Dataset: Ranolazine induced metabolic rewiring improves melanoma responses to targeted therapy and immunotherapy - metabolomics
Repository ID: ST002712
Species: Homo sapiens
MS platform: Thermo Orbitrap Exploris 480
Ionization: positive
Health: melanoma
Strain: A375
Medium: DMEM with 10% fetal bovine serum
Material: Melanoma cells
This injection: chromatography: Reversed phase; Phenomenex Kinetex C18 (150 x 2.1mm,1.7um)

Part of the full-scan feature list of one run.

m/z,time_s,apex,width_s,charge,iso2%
141.959,1,3.9e6,1,-,-
113.964,1,2.7e6,1,-,-
112.528,1,2.5e6,1,-,-
98.512,2,3.9e7,2,1,-
141.959,2,1.5e7,2,1,-
182.985,2,1.4e7,2,1,-
159.969,2,3.2e6,4,1,-
99.014,2,2.6e6,4,-,-
88.509,2,2.2e6,4,-,-
97.515,2,2.2e6,5,-,-
77.999,2,2.1e6,5,-,-
118.528,2,2.1e6,4,-,-
87.004,2,1.8e6,5,-,-
158.961,2,1.4e6,1,-,-
144.982,2,9.1e5,6,-,-
113.964,2,9.9e6,2,1,-
287.889,2,2.1e6,2,1,-
68.993,2,1.6e6,2,-,-
89.008,2,1.1e6,4,-,-
98.014,2,1.1e6,4,-,-
110.020,2,1.1e7,5,-,-
154.990,2,3.8e6,5,1,-
98.512,2,3.3e7,1,1,5
89.507,4,2.6e7,2,-,-
113.964,4,6.5e6,5,-,-
98.512,4,2.4e7,2,-,-
184.986,4,9.6e5,5,-,-
89.507,6,1.7e7,4,-,-
98.512,6,1.7e7,4,1,-
110.020,7,4.0e6,2,-,-
90.507,7,9.5e5,8,-,-
98.512,10,7.1e6,1,-,-
89.507,12,5.3e6,1,-,-
89.507,12,4.9e6,1,-,-
159.113,13,1.6e6,9,-,-
89.507,14,4.4e6,4,-,-
98.512,16,4.0e6,1,-,-
98.512,17,3.9e6,3,-,-
98.512,19,3.4e6,2,-,-
90.526,22,2.2e6,18,-,-
158.961,23,1.5e6,20,-,-
89.507,24,2.8e6,3,-,-
89.507,26,2.5e6,2,-,-
159.113,26,1.4e6,6,-,-
89.507,26,2.6e6,2,-,-
90.526,28,2.2e6,6,-,-
158.961,28,1.5e6,6,-,-
81.521,29,1.8e6,5,-,-
172.133,31,1.9e6,35,-,-
159.113,31,1.5e6,10,-,-
158.003,32,1.1e6,6,-,-
98.512,32,2.5e6,6,-,-
81.521,33,1.8e6,4,-,-
82.537,34,4.6e6,1,-,-
158.003,34,2.1e6,3,-,-
83.038,35,3.6e6,1,-,-
74.531,35,2.4e6,1,-,-
71.029,35,2.2e6,1,-,-
73.532,35,1.7e7,1,1,-
83.536,35,4.9e6,2,-,-
95.044,35,1.3e6,1,-,-
82.537,35,3.0e7,1,1,-
83.038,35,3.9e6,1,-,-
82.537,36,3.1e7,1,1,-
73.532,36,2.2e7,1,1,-
151.035,36,7.7e6,2,1,15
83.536,36,5.0e6,1,-,-
71.029,36,3.1e6,1,-,-
74.531,36,2.9e6,1,-,-
96.553,36,2.8e6,2,-,-
110.009,36,2.6e6,2,1,13
128.019,36,2.3e6,2,1,16
74.032,36,2.3e6,2,-,-
123.040,36,1.8e6,2,1,16
102.553,36,1.5e6,2,-,-
94.546,36,1.3e6,2,-,-
74.033,36,1.6e6,2,-,-
152.036,36,9.6e5,2,1,7
94.045,36,1.0e7,2,1,-
83.038,36,3.9e6,1,-,-
158.961,36,1.1e6,1,1,-
158.964,37,6.6e6,1,-,-
204.957,37,1.9e6,2,1,14
146.165,37,1.2e6,2,-,-
272.944,37,3.0e6,2,1,14
340.932,37,1.8e6,2,1,12
408.919,37,1.8e6,2,1,11
476.907,37,1.3e6,2,1,15
90.977,37,3.9e7,2,-,-
544.894,37,1.3e6,2,1,11
612.882,37,1.1e6,2,1,13
680.869,37,9.6e5,2,1,12
146.165,37,1.2e6,2,1,-
90.977,38,3.6e7,1,1,-
702.864,38,1.6e7,2,1,3
770.851,38,1.3e7,2,1,3
838.838,38,9.6e6,2,1,5
425.215,38,8.7e6,3,1,3
906.826,38,5.9e6,2,1,3
668.870,38,5.7e6,2,1,-
736.857,38,5.0e6,1,1,-
804.845,38,3.6e6,2,1,-
600.882,38,3.1e6,2,1,-
872.832,38,2.6e6,1,1,-
744.844,38,2.2e6,1,1,-
676.857,38,2.1e6,2,1,-
778.838,38,1.9e6,2,1,-
812.832,38,1.8e6,1,1,-
974.813,38,1.8e6,1,-,-
940.820,38,1.8e6,1,1,-
846.825,38,1.5e6,1,-,-
880.819,38,1.4e6,1,1,-
703.365,38,1.4e6,1,-,-
737.359,38,1.3e6,1,1,-
203.223,38,1.3e6,1,-,-
669.372,38,1.2e6,1,-,-
180.099,38,1.2e6,3,1,-
771.353,38,1.1e6,1,2,-
608.869,38,1.1e6,1,-,-
805.346,38,1.0e6,1,2,-
914.813,38,1.0e6,1,1,-
635.378,38,9.8e5,1,-,-
441.189,38,9.3e5,3,1,-
226.951,38,9.9e7,2,1,1
430.914,38,2.6e7,2,1,2
362.926,38,2.5e7,2,1,2
158.964,38,2.5e7,2,1,1
634.876,38,1.8e7,2,1,3
498.901,38,1.7e7,2,1,3
566.889,38,1.6e7,2,1,4
294.939,38,1.2e7,2,1,2
378.900,38,3.3e6,2,1,6
446.888,38,3.1e6,2,1,7
194.115,38,2.8e6,3,1,-
710.850,38,2.7e6,1,1,-
514.875,38,2.0e6,2,1,7
310.913,38,1.9e6,2,-,-
642.863,38,1.9e6,1,1,-
582.863,38,1.9e6,1,-,-
718.838,38,1.8e6,1,1,-
650.850,38,1.6e6,2,1,-
786.825,38,1.6e6,1,-,-
854.812,38,1.3e6,1,-,-
365.193,38,1.1e6,3,1,-
922.800,38,1.0e6,1,1,-
70.542,38,9.7e5,2,-,-
242.925,38,8.3e6,2,1,6
436.880,38,5.0e6,1,-,-
174.938,38,1.1e6,2,-,-
90.977,39,3.5e7,2,1,-
232.917,39,7.3e6,1,-,-
300.905,39,6.7e6,1,-,-
488.873,39,4.2e6,1,-,-
322.887,39,4.0e6,1,-,-
368.892,39,3.3e6,1,-,-
254.899,39,2.4e6,1,-,-
316.879,39,9.8e5,1,-,-
216.923,39,3.3e7,1,-,-
164.930,39,1.7e7,1,-,-
218.920,39,1.0e7,1,-,-
352.898,39,6.7e6,1,-,-
232.897,39,4.5e6,1,-,-
244.871,39,1.2e6,1,-,-
296.025,39,1.2e6,1,-,-
203.053,39,1.1e6,2,-,-
206.055,39,1.6e7,1,1,-
280.092,39,1.1e7,1,1,-
206.894,39,8.9e6,1,-,-
222.889,39,6.0e6,1,-,-
208.891,39,5.7e6,1,-,-
296.066,39,5.2e6,1,-,-
96.922,39,3.9e6,1,-,-
264.852,39,3.6e6,1,-,-
266.850,39,3.2e6,1,-,-
228.037,39,2.2e6,1,-,-
148.935,39,2.0e6,1,-,-
222.868,39,1.7e6,1,-,-
224.865,39,1.2e6,1,-,-
302.829,39,1.2e6,1,-,-
274.043,39,9.1e5,1,-,-
82.945,39,8.5e6,2,-,-
142.948,39,7.6e6,2,-,-
280.847,39,4.0e6,2,-,-
324.808,39,2.9e6,1,-,-
340.803,39,2.6e6,2,-,-
338.806,39,2.5e6,2,-,-
104.107,39,2.3e6,1,-,-
398.762,39,2.3e6,2,-,-
140.904,39,2.0e6,2,-,-
224.886,39,1.9e6,3,-,-
322.811,39,1.8e6,1,-,-
396.765,39,1.8e6,1,-,-
326.805,39,1.2e6,1,-,-
264.014,39,1.1e6,1,-,-
98.919,39,1.0e6,1,-,-
238.863,39,1.0e6,2,-,-
296.821,39,9.9e5,2,-,-
400.759,39,9.5e5,2,-,-
256.821,40,6.0e6,1,-,-
254.824,40,4.6e6,1,-,-
